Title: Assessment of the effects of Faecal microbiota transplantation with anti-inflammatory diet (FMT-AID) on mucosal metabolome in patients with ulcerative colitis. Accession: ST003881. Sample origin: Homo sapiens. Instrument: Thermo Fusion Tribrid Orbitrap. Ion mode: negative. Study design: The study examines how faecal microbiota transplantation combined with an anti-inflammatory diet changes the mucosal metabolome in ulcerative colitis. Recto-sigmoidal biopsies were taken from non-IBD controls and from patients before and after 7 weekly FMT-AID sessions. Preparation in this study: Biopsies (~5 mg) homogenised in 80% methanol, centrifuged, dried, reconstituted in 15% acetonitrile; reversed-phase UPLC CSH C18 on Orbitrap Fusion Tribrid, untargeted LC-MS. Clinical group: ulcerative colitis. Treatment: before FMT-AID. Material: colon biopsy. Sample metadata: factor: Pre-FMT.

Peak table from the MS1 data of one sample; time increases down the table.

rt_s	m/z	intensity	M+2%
24	375.8781	2.4e4	-
24	145.9235	2.3e4	-
24	208.9317	1.9e4	-
24	311.8520	1.8e4	-
24	237.9078	1.7e4	-
24	377.8439	1.5e4	-
24	143.9353	1.4e4	-
24	116.9312	1.4e4	-
24	159.9391	1.3e4	-
24	218.8538	1.3e4	-
24	89.0259	1.2e4	-
24	350.8585	1.2e4	-
24	406.8131	9.4e3	-
24	385.8738	8.5e3	-
24	136.8944	8.1e3	-
24	357.8730	8.1e3	-
24	183.9132	6.9e3	-
24	146.9340	6.6e3	-
24	171.9469	6.3e3	-
24	378.7786	5.9e3	-
24	235.8862	5.8e3	-
24	458.8617	5.6e3	-
26	236.9296	4.9e4	-
26	160.9354	4.7e4	-
26	99.9256	4.6e4	-
26	134.8945	4.0e4	-
26	101.9336	2.5e4	-
26	337.8886	1.1e4	-
26	241.9000	8.5e3	-
26	343.9061	8.5e3	-
26	200.8808	8.3e3	-
26	139.0399	5.6e3	-
26	181.9319	5.4e3	-
28	365.8840	5.6e4	-
28	246.8866	4.5e4	-
28	291.8838	3.0e4	-
28	227.8944	2.6e4	-
28	215.8685	2.5e4	-
28	135.9019	1.9e4	-
28	117.9189	9.5e3	-
30	197.9024	5.2e4	-
30	264.9270	2.5e4	-
31	341.9463	4.6e4	-
31	440.8865	2.8e4	-
31	198.9227	2.1e4	-
33	296.9510	7.0e4	-
33	112.9715	4.7e4	-
33	91.0129	3.3e4	-
35	157.0117	6.7e4	-
35	91.0056	2.8e4	-
37	298.8805	9.0e4	-
37	213.0857	8.8e4	-
37	112.9985	8.2e4	-
37	112.9829	5.3e4	-
37	112.9883	4.3e4	-
42	149.0454	8.4e4	-
44	209.0667	8.9e4	-
44	85.0293	8.4e4	-
44	161.9355	7.9e4	-
44	400.0416	7.9e4	-
44	309.0624	7.4e4	-
44	115.0207	5.7e4	-
44	258.0387	3.6e4	-
46	387.0926	8.8e4	-
46	159.0105	6.5e4	-
47	220.9430	8.1e4	-
47	99.0086	6.8e4	-
47	220.0827	6.1e4	-
47	302.0647	6.1e4	-
47	167.9972	5.1e4	-
47	358.0659	4.9e4	-
47	296.9826	4.2e4	-
47	314.9933	4.1e4	-
47	83.0137	3.2e4	-
49	201.0349	9.2e4	-
49	533.1366	7.7e4	-
49	521.0681	7.7e4	-
49	342.0710	5.8e4	-
49	96.9797	5.4e4	-
49	480.1126	5.3e4	-
49	158.8467	4.0e4	-
49	293.0281	3.9e4	-
49	356.9876	3.4e4	-
49	194.9514	2.5e4	-
51	163.0248	8.3e4	-
51	241.0120	7.5e4	-
51	344.0755	6.8e4	-
51	261.0200	6.8e4	-
51	365.0491	6.6e4	-
51	202.9962	5.7e4	-
51	713.2003	5.0e4	-
51	685.1110	4.9e4	-
51	683.1214	4.8e4	-
51	361.0179	4.6e4	-
51	642.1659	3.4e4	-
51	223.0460	2.7e4	-
51	103.0035	2.6e4	-
53	401.0575	8.2e4	-
53	419.0680	8.0e4	-
53	98.9737	8.0e4	-
53	137.8917	7.3e4	-
53	861.1702	7.2e4	-
53	797.0937	6.3e4	-
53	409.0433	5.7e4	-
53	383.0469	5.1e4	-
53	161.0626	4.8e4	-
53	134.8969	3.7e4	-
53	154.9751	3.5e4	-
53	245.0071	3.1e4	-
53	194.9412	3.0e4	-
53	431.0440	2.9e4	-
53	194.9162	2.7e4	-
53	529.0211	2.5e4	-
53	101.9336	2.4e4	-
53	500.1260	2.0e4	-
53	426.0576	1.7e4	-
53	428.0569	1.6e4	-
54	568.1289	8.6e4	-
54	290.0107	7.0e4	-
54	96.9713	5.9e4	-
54	132.9234	4.9e4	-
54	192.9673	4.4e4	-
54	258.9772	4.2e4	-
54	259.0705	4.0e4	-
54	250.9728	3.3e4	-
54	169.8335	3.1e4	-
54	386.9738	2.8e4	-
54	178.9402	2.4e4	-
54	116.9207	2.3e4	-
54	80.9665	2.2e4	-
54	346.0727	2.2e4	-
54	145.9235	2.0e4	-
54	178.9054	1.5e4	-
54	268.9162	1.5e4	-
54	176.9405	1.5e4	-
54	318.0944	1.4e4	-
56	371.0151	8.5e4	-
56	358.9479	7.8e4	-
56	617.0297	7.3e4	-
56	197.8950	7.1e4	-
56	319.0437	7.0e4	-
56	260.9337	6.7e4	-
56	429.0207	6.6e4	-
56	574.9357	6.6e4	-
56	124.9913	6.5e4	-
56	438.9816	5.6e4	-
56	152.0022	5.5e4	-
56	273.0384	5.2e4	-
56	364.9447	5.1e4	-
56	484.9871	4.5e4	-
56	560.0792	4.5e4	-
56	504.0529	4.4e4	-
56	294.9279	4.2e4	-
56	266.9584	4.1e4	-
56	167.8367	3.9e4	-
56	321.8087	3.6e4	-
56	210.9106	3.6e4	-
56	110.9756	3.3e4	-
56	181.9001	3.2e4	-
56	365.8167	3.1e4	-
56	424.9659	2.9e4	-
56	159.9652	2.8e4	-
56	510.8595	2.6e4	-
56	406.0668	2.4e4	-
56	158.9253	2.3e4	-
56	326.0651	2.1e4	-
56	80.9829	2.1e4	-
56	102.0195	2.0e4	-
56	198.8932	1.9e4	-
56	91.0133	1.8e4	-
56	180.9558	1.6e4	-
56	138.9801	1.4e4	-
56	268.9832	1.1e4	-
58	294.9992	9.2e4	-
58	356.9924	8.6e4	-
58	489.0418	6.4e4	-
58	356.9900	6.1e4	-
58	381.8117	5.9e4	-
58	319.8115	5.8e4	-
58	552.9535	5.4e4	-
58	298.9106	5.2e4	-
58	190.9517	4.4e4	-
58	306.9394	4.3e4	-
58	194.9278	4.0e4	-
58	301.0524	3.9e4	-
58	396.8876	3.3e4	-
58	258.9740	3.1e4	-
58	445.8878	2.7e4	-
58	303.8167	2.7e4	-
58	236.0236	2.5e4	-
58	388.0652	2.4e4	-
58	417.0207	2.3e4	-
58	343.0202	2.2e4	-
58	330.8705	2.2e4	-
58	496.0032	2.1e4	-
58	639.0119	2.0e4	-
58	558.9408	1.9e4	-
58	313.0095	1.5e4	-
58	505.0734	1.4e4	-
60	118.9483	5.7e4	-
60	350.9502	4.6e4	-
60	173.5393	4.3e4	-
60	459.0678	4.3e4	-
60	303.0124	4.1e4	-
60	232.9396	3.5e4	-
60	96.9805	3.3e4	-
60	423.0546	3.0e4	-
60	363.0336	2.8e4	-
60	460.9634	2.3e4	-
60	382.0312	1.9e4	-
60	415.0271	1.6e4	-
60	148.9589	1.5e4	-
61	257.8793	9.2e4	-
61	244.0229	8.9e4	-
61	71.0137	8.0e4	-
61	259.8763	6.7e4	-
61	357.0713	6.1e4	-
61	132.9965	5.6e4	-
61	259.0308	5.0e4	-
61	221.9026	4.1e4	-
61	290.0883	2.4e4	-
61	133.0105	2.3e4	-
61	280.9930	1.5e4	-
63	136.0281	6.9e4	-
63	148.0437	6.7e4	-
63	217.0132	6.0e4	-
63	186.0456	5.9e4	-
63	92.0253	4.3e4	-
63	116.0716	4.1e4	-
63	146.9966	3.2e4	-
63	173.0931	2.9e4	-
63	89.0151	2.9e4	-
63	310.9940	1.9e4	-
63	229.0486	1.9e4	-
63	211.0014	1.8e4	-
63	307.0482	1.7e4	-
63	156.9907	1.6e4	-
63	199.8105	1.6e4	-
65	385.0699	6.6e4	-
65	453.1002	5.1e4	-
65	133.0175	4.7e4	-
65	439.0164	4.5e4	-
65	435.0896	3.9e4	-
65	125.0010	3.6e4	-
65	80.9824	2.6e4	-
65	541.0346	1.7e4	-
65	457.0523	1.3e4	-
67	355.0550	7.0e4	-
67	245.8104	6.8e4	-
67	146.9619	3.5e4	-
67	443.1075	3.5e4	-
67	136.8928	3.1e4	-
67	271.8270	3.0e4	-
67	273.8241	2.8e4	-
67	302.0107	2.6e4	-
67	360.9983	2.6e4	-
67	239.8211	1.6e4	-
67	295.0939	1.6e4	-
67	328.9213	1.5e4	-
68	261.8054	4.0e4	-
68	152.9958	2.9e4	-
68	143.9703	2.3e4	-
68	243.0277	2.0e4	-
68	209.8085	2.0e4	-
68	204.0336	1.6e4	-
68	207.8115	1.5e4	-
70	200.9335	5.8e4	-
70	161.0262	3.7e4	-
70	362.9866	2.6e4	-
70	281.0200	1.7e4	-
70	298.9631	1.3e4	-
70	192.9701	1.0e4	-
70	182.9230	9.6e3	-
72	197.8023	2.3e4	-
72	306.0582	1.6e4	-
72	367.9273	9.8e3	-
72	421.8613	9.7e3	-
74	300.0398	4.8e4	-
74	208.8670	2.1e4	-
74	164.8395	2.1e4	-
74	383.8876	1.7e4	-
74	78.9187	1.7e4	-
74	80.9167	1.6e4	-
74	248.9784	1.4e4	-
74	385.8846	1.2e4	-
74	177.0191	1.0e4	-
74	200.9039	1.0e4	-
74	144.0302	9.6e3	-
76	206.8700	3.0e4	-
76	197.8131	2.9e4	-
76	154.8687	2.5e4	-
76	241.7580	2.0e4	-
76	366.0578	1.1e4	-
76	258.8926	1.1e4	-
76	333.8954	1.1e4	-
76	239.7605	1.0e4	-
76	430.9233	9.0e3	-
77	157.8628	3.3e4	-
77	174.8396	3.1e4	-
77	89.0262	2.1e4	-
77	212.8869	2.1e4	-
77	230.9443	1.6e4	-
77	359.8795	1.4e4	-
77	218.8959	1.3e4	-
77	198.8882	1.2e4	-
77	243.7554	1.2e4	-
77	225.8287	1.0e4	-
77	222.8423	1.0e4	-
77	346.0727	9.6e3	-
79	115.0207	6.8e4	-
79	223.8316	5.9e4	-
79	190.9730	3.4e4	-
79	217.8834	2.0e4	-
79	136.9176	2.0e4	-
79	318.9967	1.7e4	-
79	254.9024	1.5e4	-
79	224.8428	1.1e4	-
79	320.8927	1.1e4	-
79	310.9788	1.1e4	-
81	252.9054	4.0e4	-
81	268.8704	3.4e4	-
81	274.8874	2.6e4	-
81	216.9191	2.3e4	-
81	197.8028	2.2e4	-
81	114.0243	2.0e4	-
81	287.0523	1.9e4	-
81	278.8993	1.3e4	-
81	176.8367	1.2e4	-
81	151.8741	1.1e4	-
81	233.8604	1.1e4	-
81	161.9136	1.1e4	-
81	341.7936	1.0e4	-
81	440.9520	9.1e3	-
81	316.8541	8.3e3	-
83	198.9180	4.9e4	-
83	216.8989	3.6e4	-
83	96.9797	3.3e4	-
83	96.9713	2.9e4	-
83	91.0128	2.9e4	-
83	89.0334	2.4e4	-
83	336.8876	2.2e4	-
83	275.8896	1.9e4	-
83	361.8766	1.3e4	-
83	498.9405	1.3e4	-
83	434.8644	9.5e3	-
84	231.8633	3.6e4	-
84	300.0258	1.6e4	-
84	283.8348	1.4e4	-
84	188.8660	1.2e4	-
84	138.9801	1.0e4	-
84	270.8675	9.8e3	-
84	159.9391	8.6e3	-
86	180.0666	2.5e4	-
86	241.8923	2.3e4	-
86	181.9473	1.6e4	-
86	436.9402	1.5e4	-
86	214.8841	1.5e4	-
86	172.9857	1.1e4	-
86	419.8643	1.0e4	-
86	260.9252	9.9e3	-
88	164.9570	6.2e4	-
88	199.0014	4.7e4	-
88	208.9833	3.1e4	-
88	347.9109	2.2e4	-
88	96.9716	2.0e4	-
88	114.0196	1.6e4	-
88	179.8420	1.6e4	-
88	346.9919	1.5e4	-
88	374.9399	1.1e4	-
88	408.9922	1.1e4	-
88	270.9540	9.0e3	-
90	146.9830	9.2e4	-
90	157.0118	5.4e4	-
90	327.0101	5.0e4	-
90	208.9536	3.4e4	-
90	218.9825	3.1e4	-
90	223.9181	3.1e4	-
90	148.9800	2.7e4	-
90	197.8149	2.4e4	-
90	233.9470	2.0e4	-
90	187.8738	1.6e4	-
90	434.0708	1.6e4	-
90	126.9049	1.5e4	-
90	199.8103	1.4e4	-
90	210.9507	1.3e4	-
90	225.9153	1.3e4	-
90	159.8601	1.3e4	-
90	211.8940	1.2e4	-
90	293.9999	1.2e4	-
90	249.8662	1.1e4	-
91	90.9943	3.1e4	-
91	259.0316	2.6e4	-
91	89.0153	2.3e4	-
91	195.7820	2.0e4	-
91	349.9079	9.0e3	-
93	166.9751	2.2e4	-
93	222.8299	1.8e4	-
93	224.8270	1.6e4	-
93	273.9664	1.2e4	-
93	286.9707	1.1e4	-
